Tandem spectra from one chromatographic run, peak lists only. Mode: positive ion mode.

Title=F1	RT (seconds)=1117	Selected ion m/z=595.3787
质荷比, 相对强度
138.053, 7
142.998, 8
171.059, 8
197.100, 8
235.221, 8
242.044, 8
260.111, 8
289.219, 8
293.216, 10
301.140, 15
314.299, 9
315.252, 8
319.224, 14
327.231, 18
454.321, 10
510.283, 8
592.671, 8
595.380, 100

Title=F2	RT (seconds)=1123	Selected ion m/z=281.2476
质荷比, 相对强度
91.057, 11
105.073, 12
107.087, 17
119.086, 20
121.026, 28
131.082, 12
135.119, 12
147.115, 15
149.023, 100
150.026, 26
163.146, 13
175.107, 11
195.185, 12
225.158, 11
241.269, 17
245.221, 15
254.141, 11
279.130, 13

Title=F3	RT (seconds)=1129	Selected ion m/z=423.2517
质荷比, 相对强度
158.993, 34
167.035, 34
170.994, 79
173.008, 56
174.990, 100
181.049, 31
184.985, 63
185.005, 73
187.027, 47
189.008, 62
191.004, 36
195.069, 31
197.063, 27
199.001, 33
199.022, 38
201.030, 31
205.041, 25
341.199, 43

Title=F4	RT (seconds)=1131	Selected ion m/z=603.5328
质荷比, 相对强度
105.071, 11
175.002, 11
184.894, 15
217.154, 9
277.226, 9
298.195, 10
301.129, 16
321.246, 9
323.200, 10
327.235, 9
329.247, 12
351.251, 16
353.313, 11
354.293, 11
402.086, 10
529.962, 9
588.074, 10
603.534, 100

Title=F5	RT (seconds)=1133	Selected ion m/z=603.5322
质荷比, 相对强度
106.053, 14
135.065, 10
140.066, 11
181.182, 12
183.177, 10
232.104, 12
308.819, 10
313.201, 13
316.700, 11
319.262, 42
323.254, 13
351.256, 28
366.267, 11
439.388, 11
523.493, 11
600.556, 10
601.545, 16
603.533, 100

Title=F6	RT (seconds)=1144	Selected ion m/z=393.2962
质荷比, 相对强度
54.057, 9
140.996, 13
142.995, 8
149.023, 100
150.026, 14
157.027, 10
158.994, 15
173.009, 11
174.986, 11
176.972, 8
181.027, 8
184.074, 22
189.003, 14
199.028, 14
236.233, 9
238.077, 9
313.165, 10
331.166, 9

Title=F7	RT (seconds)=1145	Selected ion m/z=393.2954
质荷比, 相对强度
140.042, 10
149.024, 100
150.024, 17
167.037, 11
173.013, 30
174.989, 19
184.074, 17
184.984, 12
185.017, 12
189.004, 13
199.003, 13
213.023, 13
236.244, 13
313.167, 12
327.229, 14
331.174, 15
349.235, 13
393.291, 12

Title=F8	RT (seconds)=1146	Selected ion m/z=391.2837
质荷比, 相对强度
134.101, 9
139.035, 9
144.980, 10
149.023, 100
159.028, 10
166.058, 11
169.027, 10
171.121, 9
173.013, 15
184.072, 31
184.108, 10
188.106, 9
215.059, 9
238.151, 10
245.885, 11
267.264, 13
306.181, 9
351.194, 10

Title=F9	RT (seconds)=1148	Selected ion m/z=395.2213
质荷比, 相对强度
118.980, 29
130.998, 28
157.016, 26
158.996, 47
170.994, 67
172.993, 41
173.011, 51
174.990, 100
177.001, 29
184.984, 59
185.011, 42
189.005, 68
191.000, 37
199.000, 33
199.025, 33
200.997, 39
313.167, 36
315.157, 36

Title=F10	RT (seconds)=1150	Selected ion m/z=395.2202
质荷比, 相对强度
153.021, 32
156.977, 41
157.017, 38
158.995, 95
167.012, 31
170.995, 100
173.011, 59
174.990, 69
176.987, 56
181.050, 38
184.988, 51
185.011, 41
187.026, 34
189.005, 72
191.005, 36
199.001, 38
199.025, 31
313.166, 49

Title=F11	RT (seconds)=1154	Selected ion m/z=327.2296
质荷比, 相对强度
116.983, 15
149.026, 16
162.099, 15
192.873, 18
204.857, 15
212.881, 23
215.889, 30
217.883, 27
220.871, 23
228.893, 19
230.864, 23
230.897, 13
233.899, 37
235.899, 14
243.880, 14
258.885, 13
263.900, 16
327.231, 100

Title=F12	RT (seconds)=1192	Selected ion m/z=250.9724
质荷比, 相对强度
97.993, 8
98.994, 8
114.964, 11
115.960, 100
117.958, 16
133.969, 46
150.079, 7
156.892, 8
167.914, 8
177.939, 8
178.913, 13
187.928, 8
188.906, 8
195.877, 7
207.876, 10
208.963, 7
211.942, 8
225.863, 13

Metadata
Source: Homo sapiens
Acquired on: maXis
Study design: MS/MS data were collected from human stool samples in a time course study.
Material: stool
Method: maXis instrument, MS/MS
Study: Human Stool Study from Human Stool
Repository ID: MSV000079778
